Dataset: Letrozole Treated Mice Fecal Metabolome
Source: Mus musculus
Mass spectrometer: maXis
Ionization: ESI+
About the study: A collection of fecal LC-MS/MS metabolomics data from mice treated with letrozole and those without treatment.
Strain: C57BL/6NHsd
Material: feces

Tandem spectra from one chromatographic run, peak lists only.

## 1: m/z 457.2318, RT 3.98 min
107.0435=17
116.0648=6
123.0760=5
125.0661=6
126.0863=20
129.0604=5
143.1178=5
144.0960=10
149.0588=6
159.1152=7
197.0089=5
199.1137=5
206.1138=100
207.1180=17
211.0562=7
218.1265=5
223.1216=11
229.1523=7
232.0327=6
268.0564=6
291.1664=5
301.1721=5
302.1395=5
303.1947=5
308.1060=6
309.1783=29
319.0771=6
328.0700=6
338.2212=5
351.1889=6
353.0243=7
362.1037=7
396.1960=6
400.1856=7
415.1699=5
421.2492=6

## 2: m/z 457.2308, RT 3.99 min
85.0248=5
105.0149=5
107.0463=19
120.0799=6
124.0772=7
126.0839=20
126.1090=5
136.0287=6
144.0967=8
144.1172=5
145.0890=7
147.0755=5
156.0984=5
174.0757=6
178.0872=5
185.1038=5
206.1140=100
210.0869=5
217.1618=9
238.1173=5
248.1562=5
253.1050=5
269.0268=7
274.0606=5
292.1523=21
304.0306=6
304.1652=5
309.1798=10
319.2026=5
327.1151=6
331.1333=5
338.2097=5
348.0500=5
353.2040=6
361.1301=5
407.1862=6

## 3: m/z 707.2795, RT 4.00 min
309.1163=5
337.0977=11
365.1325=100
366.1360=20
367.1482=5
368.1803=5
383.1373=4
420.1591=5
502.6672=5
505.5540=4

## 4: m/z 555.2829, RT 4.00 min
120.0760=15
136.0359=100
175.0702=8
181.0786=9
183.1107=8
188.0626=10
193.1223=8
197.1235=9
199.1091=8
215.1320=10
219.0972=14
221.1306=8
240.0325=10
241.1285=8
252.0959=11
263.1361=13
265.1499=21
266.1491=11
277.0859=9
281.0092=9
289.1136=11
305.1506=10
309.1342=12
311.1591=8
337.1020=25
360.1754=10
405.1580=8
413.2546=10
457.1649=11
457.6985=8
491.1857=11
503.5537=9
511.2554=9
512.2841=9
553.3328=9
555.2789=16

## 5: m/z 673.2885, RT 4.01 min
129.0503=4
149.0552=45
163.0727=90
164.0787=4
180.1040=5
190.1066=4
227.1446=5
239.1082=4
272.1135=5
305.1810=5
315.1208=11
326.1427=4
331.1220=6
332.1484=5
333.1315=5
337.1087=6
343.1603=18
344.1693=64
345.1672=7
364.1796=5
365.1389=7
382.2081=6
388.1356=4
420.2238=5
439.1883=6
466.7587=5
469.2556=20
470.2677=4
548.2088=18
549.2157=8
550.1840=4
557.2641=5
557.2808=6
572.1833=4
653.2626=5
673.2870=100

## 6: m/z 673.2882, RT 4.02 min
105.0297=10
133.0936=4
149.0553=28
150.0581=5
163.0710=92
164.0761=17
186.0894=4
213.1139=4
243.1063=4
246.1539=4
252.0948=4
263.1294=5
268.0891=4
315.1205=4
325.2044=4
333.1760=6
337.1019=10
343.1594=23
344.1712=58
345.1506=5
359.1883=4
365.1336=6
382.1385=4
400.1894=4
413.6704=4
469.2518=16
470.2531=9
471.2688=4
548.2114=29
549.2113=4
550.1938=4
586.2120=4
673.2891=100

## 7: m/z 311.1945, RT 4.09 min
107.0441=28
119.0417=12
131.0470=18
145.0604=10
154.0708=15
167.0816=19
173.0576=9
178.0740=17
179.0799=33
181.0569=18
182.0695=18
183.0765=38
193.0974=11
195.0765=10
197.0940=21
206.0740=17
207.0763=45
210.0654=65
211.0703=22
219.0741=10
221.0916=44
222.1008=21
225.0903=100
226.0913=11
231.0739=15
235.0697=10
239.1064=20
249.0877=91
253.0829=42
254.0842=11
267.0971=39
268.0983=9
271.0978=20
277.0868=19
295.0924=9
309.1571=10

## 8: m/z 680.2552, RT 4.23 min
337.1032=46
338.1057=10
365.1339=100
366.1392=26

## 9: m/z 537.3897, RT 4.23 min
107.0728=12
123.0755=11
140.1127=8
148.1124=9
150.0373=9
163.0836=16
181.0942=46
182.0970=10
197.1106=8
213.1602=8
220.0670=8
224.1442=11
227.0841=7
229.1537=9
231.1138=9
248.1731=100
249.1694=22
276.1788=12
278.0508=8
300.0793=8
325.2106=13
337.1063=27
376.2049=13
407.1595=9
423.2306=8
444.2055=12
483.3619=9
489.2151=9
501.2955=8
501.3639=20
502.2442=9
503.2894=8
519.3691=8
535.2588=8
535.3062=11
535.3709=16

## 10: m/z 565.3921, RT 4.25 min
110.0700=6
112.1109=6
116.0677=8
117.0570=6
121.0570=7
138.0257=6
142.0445=6
149.0554=12
158.1002=5
163.0358=17
165.0532=5
173.0097=6
177.1269=6
190.0880=6
192.1008=7
225.1202=7
233.1516=6
256.1443=6
263.1390=6
284.0540=5
285.1356=5
294.1133=6
305.7166=5
319.2432=5
327.0795=6
337.1037=11
340.6667=6
350.1814=7
357.2529=6
358.1785=8
365.1319=21
479.2939=5
484.2969=16
487.3350=6
563.3483=15
565.3927=100

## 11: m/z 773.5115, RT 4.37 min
118.1112=6
120.0776=6
148.1232=6
157.0926=7
157.1293=7
186.1276=6
195.0654=7
195.1115=6
225.1505=6
237.0777=6
263.1392=8
272.1564=6
319.2197=9
321.1626=7
325.1881=6
357.2086=10
365.1315=7
373.1489=6
384.1570=7
407.1831=6
433.1847=14
451.1625=8
456.2790=18
458.2280=6
463.1826=100
464.1882=11
582.2715=8
585.2452=6
613.2953=8
615.1416=6
656.3903=7
662.6193=6
672.2973=6
675.3099=6
757.2989=7
773.5090=79

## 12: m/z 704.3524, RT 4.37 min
149.0574=4
163.0714=38
164.0740=5
213.1291=6
263.1376=5
284.1320=4
328.1441=9
329.1305=6
344.1708=4
356.2873=4
365.1324=100
366.1460=6
390.1966=4
396.2198=5
398.2229=5
414.2245=18
415.2206=8
425.2068=4
442.2119=4
463.1856=7
501.2146=6
702.3563=6

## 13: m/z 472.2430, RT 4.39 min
124.0715=5
156.0720=4
168.0633=11
180.0980=100
181.1014=11
303.1720=9
347.1582=11

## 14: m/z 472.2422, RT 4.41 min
121.1000=4
124.0718=7
145.1003=5
168.0638=11
179.0697=5
180.0987=100
181.1052=11
303.1642=9
345.1377=10
347.1559=22
351.1803=5
469.3079=6

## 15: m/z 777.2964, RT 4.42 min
72.0809=10
86.1042=8
130.0865=8
164.0561=7
208.0581=7
213.1135=8
215.1305=7
237.1495=15
263.1364=10
265.0487=7
275.1715=8
314.1570=11
348.1552=7
350.1405=7
372.1336=7
375.2170=9
378.0977=7
397.2559=7
398.1407=7
423.2509=9
435.2490=9
453.2168=7
463.1826=100
464.1816=37
465.1948=9
470.3324=8
478.1365=7
495.2550=8
499.1654=7
546.0792=7
558.3273=8
669.3015=8
687.9240=7
698.3353=11
747.3179=12
774.5187=9

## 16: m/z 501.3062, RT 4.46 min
86.0908=7
98.0921=23
116.0640=19
132.0769=6
134.0880=14
135.0800=5
135.0940=8
180.1030=11
217.1667=72
218.1660=12
228.0580=6
229.1485=7
241.1199=6
245.1632=100
246.1654=23
258.1164=4
273.1586=37
274.1577=5
290.7070=5
303.2034=6
325.0963=4
456.1936=4

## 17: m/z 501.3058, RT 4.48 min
98.0923=29
116.0664=10
132.0752=6
133.0792=4
134.0934=24
217.1670=58
218.1694=7
228.0442=4
229.1495=6
245.1624=100
246.1616=12
273.1574=26
274.1590=5

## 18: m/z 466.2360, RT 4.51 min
86.0909=21
105.0670=9
120.0514=7
124.1143=9
126.0825=7
131.0823=8
145.0971=7
147.0842=7
168.0939=7
169.1356=14
172.1189=7
173.1291=7
181.0946=8
181.1307=19
209.1057=14
209.1247=14
225.1583=100
251.1749=8
253.1509=16
255.1065=7
273.1573=15
279.1674=9
283.0823=7
290.0979=7
297.1248=9
297.2201=7
299.0999=8
308.1130=7
316.1474=9
327.1742=9
327.6730=8
337.2547=8
338.1594=9
349.1565=13
387.2459=7
395.2227=10

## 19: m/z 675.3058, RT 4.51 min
105.0263=4
149.0540=18
150.0601=8
163.0720=35
180.0996=30
337.1024=43
343.1584=5
365.1339=100
383.1245=44
384.1260=12
470.2630=11

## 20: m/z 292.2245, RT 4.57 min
89.0283=11
92.0561=8
105.0296=9
106.0579=7
107.0696=10
108.0383=7
120.0768=38
120.1144=8
121.0771=8
129.0573=6
133.0825=8
134.0746=10
134.0962=9
137.0580=6
143.0803=13
145.0962=7
151.0725=7
163.1003=10
163.1344=10
164.1309=8
171.1176=7
176.1402=22
185.0989=8
190.1574=13
195.0899=8
197.0049=8
202.1090=8
230.0879=7
232.1097=10
246.2155=17
247.2350=13
273.0612=6
274.2142=100
275.1158=7
283.1321=8
292.2231=26

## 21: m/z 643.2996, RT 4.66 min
149.0564=45
315.1193=6
329.1819=100
330.1844=20
331.1827=5
332.1525=4
337.1025=21
338.1021=7

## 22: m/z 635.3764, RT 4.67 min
264.1216=15
321.1703=7
329.1807=100
330.1841=32
337.0828=7
339.1758=5
365.1339=10
377.2008=12
388.2094=4

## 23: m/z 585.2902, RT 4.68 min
116.0648=17
136.0735=7
161.1267=7
166.0827=15
182.0780=27
201.0489=7
201.1585=9
248.1540=8
249.1607=11
251.0309=7
295.1630=100
296.1725=10
297.1808=9
311.1741=11
321.6614=7
323.1599=63
324.1617=25
336.3725=7
337.1041=19
355.2596=8
376.1909=7
379.1115=7
386.2156=7
391.1760=10
442.2382=13
451.1785=7
465.2567=7
465.7374=8
470.2363=8
475.2926=8
486.3081=7
489.3232=10
513.3074=8
528.2158=9
549.2219=7
583.3441=12

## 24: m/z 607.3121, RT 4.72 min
121.0873=7
149.0582=4
168.1012=5
180.0983=100
181.1034=14
182.0812=10
193.0730=4
255.1105=5
287.1356=15
293.1322=12
295.1466=6
301.1589=5
303.1664=65
304.1714=18
313.1523=6
315.1291=9
337.0993=11
365.1338=12
365.1722=5
382.1886=5
422.2015=4
482.2267=16
483.2434=6
484.2484=7
587.2777=7
596.2651=5

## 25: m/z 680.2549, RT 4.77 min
337.1028=49
338.1089=10
365.1345=100
366.1367=19

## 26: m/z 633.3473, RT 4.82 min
180.0962=9
187.1435=11
189.1048=9
202.0796=10
235.1718=9
240.0675=9
255.1264=11
258.0562=9
262.0919=9
263.1346=13
263.1713=9
264.1190=100
285.2755=9
311.1604=10
321.1673=12
327.1727=13
329.1435=12
331.1534=38
337.0971=29
339.0853=11
343.1786=15
348.1500=9
358.1602=9
365.1390=10
374.2692=10
377.2025=77
378.2131=38
394.2335=9
399.3057=9
401.2127=9
405.2051=41
433.1752=9
506.7583=9
531.2975=9
566.1899=10
631.3913=10

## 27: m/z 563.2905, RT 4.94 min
107.0785=8
112.0717=11
116.0654=26
120.0727=9
142.0777=10
169.1351=12
170.1207=8
181.1281=18
182.1271=9
209.1275=19
225.1576=100
226.1613=13
229.1339=8
246.1105=9
253.1503=35
254.1496=12
259.1036=10
263.1346=37
265.1871=8
267.1638=7
270.1942=7
273.1635=31
301.1574=8
337.1049=22
371.2436=8
396.2982=9
400.2175=16
401.2247=7
413.3033=59
414.3034=33
430.2986=9
431.3130=23
445.2219=14
481.2346=9
547.3588=8
561.3365=11

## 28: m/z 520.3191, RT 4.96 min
447.2910=100
448.2962=20
520.3170=33

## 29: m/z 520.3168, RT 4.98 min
447.2916=100
448.2932=31
520.3157=32

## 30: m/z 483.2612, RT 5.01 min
84.0765=6
105.0307=8
149.0945=10
159.1136=7
175.1407=6
177.0515=6
251.1024=10
253.0961=8
264.1545=7
271.1534=6
287.1580=8
311.1972=7
323.2588=6
368.1964=10
377.2349=8
393.2076=7
395.2420=15
396.2369=8
411.2203=31
411.2859=8
412.2141=7
413.2535=20
429.2332=16
431.2627=79
432.2618=24
433.2678=6
445.2133=7
447.2408=56
448.2418=10
449.2738=28
450.2710=11
465.2475=57
466.2523=17
467.2877=13
481.2549=9
483.2614=100

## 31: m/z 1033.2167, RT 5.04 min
355.2605=37
356.2634=9
373.2709=100
374.2749=27
375.2798=5
391.2814=64
392.2842=10
409.2917=19
410.2963=10
426.3187=22
427.3206=5
431.2740=40
432.2774=10
624.9239=5
817.5814=80
818.5819=48
819.5853=16
828.5601=7
829.0720=8
829.5613=7
839.5620=66
840.5639=36
841.5690=9

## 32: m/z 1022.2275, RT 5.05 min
355.2603=33
356.2651=9
373.2713=100
374.2740=26
391.2817=58
392.2859=13
409.2938=22
410.2944=6
817.5810=76
818.5833=40
819.5850=13

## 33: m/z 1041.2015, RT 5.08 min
355.2635=6
373.2704=9
426.3156=12
431.2727=18
432.2753=8
449.2862=5
632.4135=13
632.9150=15
633.4161=6
836.5555=100
837.0583=97
837.5594=40
838.0606=30
838.5646=10
839.0663=4
839.5598=24
840.5579=9
1041.2097=6

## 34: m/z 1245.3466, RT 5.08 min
373.2679=5
426.3188=21
427.3263=6
431.2718=27
817.5759=19
818.5823=10
836.5562=25
837.0587=30
837.5567=34
838.0632=7
839.5585=100
840.5651=49
841.5720=13
1040.6873=9
1041.1941=13
1041.6992=13

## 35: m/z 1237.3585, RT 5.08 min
355.2580=11
373.2686=56
374.2740=20
391.2861=23
392.2842=10
409.2888=9
417.2874=12
426.3234=39
427.3177=10
431.2711=29
624.4106=9
626.8868=9
628.0122=8
817.5800=97
818.5829=82
819.5887=45
825.5369=23
826.5581=15
827.4855=9
827.5554=11
828.5589=44
829.0646=55
829.5623=58
830.0115=17
830.0602=46
830.5593=14
834.6122=9
836.6072=8
839.5630=100
840.5630=44
841.5614=12
1032.7015=10
1033.1960=10
1033.7120=19
1034.7605=9
1225.8386=9

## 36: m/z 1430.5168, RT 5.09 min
341.2520=7
355.2616=5
371.2119=5
373.2668=8
395.2907=8
409.2867=5
409.3199=5
411.2493=5
426.3167=5
613.2131=5
634.3358=5
775.4562=4
801.3782=5
813.5270=5
817.5830=100
818.5839=42
818.9379=4
819.5866=15
820.5888=4
821.0906=4
821.4399=5
822.9816=4
823.5344=4
837.0457=5
838.0114=5
839.5536=6
840.5840=6
859.1885=5
868.0873=5
907.2344=5
972.4165=6
1022.2515=8
1225.8651=14
1226.8849=12
1227.8737=6
1248.8660=4

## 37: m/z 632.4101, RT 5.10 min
159.1138=6
241.1978=5
319.1498=4
337.0999=5
337.2527=9
355.2605=94
356.2659=23
357.2682=4
373.2721=45
374.2750=10
391.2767=5
428.2549=5
430.2626=5
431.2766=18
446.2546=6
447.2339=7
449.2374=4
465.2516=8
605.3953=8
605.8941=5
614.3932=13
623.4179=6
623.9060=7
630.3297=4
632.4100=100

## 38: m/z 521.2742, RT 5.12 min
86.0913=19
120.0740=17
126.1210=14
132.0756=24
144.0762=54
147.1108=17
147.9953=17
152.1031=14
155.0778=14
169.0715=17
169.1298=25
170.0925=16
171.0914=24
173.0953=13
173.1277=32
197.1236=69
199.0818=34
200.1371=39
201.1387=19
215.1147=100
227.1496=66
243.1077=27
279.1653=13
284.1717=15
328.1986=55
329.2096=14
346.1709=24
356.1879=13
447.2878=74
448.2943=15
465.2525=15
465.2911=14
484.7541=13
485.3717=47
503.3881=14
519.3256=31

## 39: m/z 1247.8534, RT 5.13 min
373.2785=6
431.2757=100
432.2767=29
449.2901=6
837.0592=7
839.5696=28
840.5687=22

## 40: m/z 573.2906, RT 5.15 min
116.0634=7
119.0830=6
121.0800=5
131.0827=7
149.0515=6
159.1114=13
170.0779=11
172.0978=9
228.0926=5
233.1607=8
239.1363=16
245.1183=6
261.1040=10
263.1365=14
263.2364=6
264.1407=6
277.1299=6
283.1655=100
284.1660=16
292.1888=6
301.1758=6
311.1597=21
311.2482=6
314.1512=6
327.2020=5
337.1012=28
338.1105=8
355.2574=10
365.1360=36
366.1328=5
398.2252=5
414.2029=7
465.2550=9
486.2683=6
519.3156=5
571.3651=7
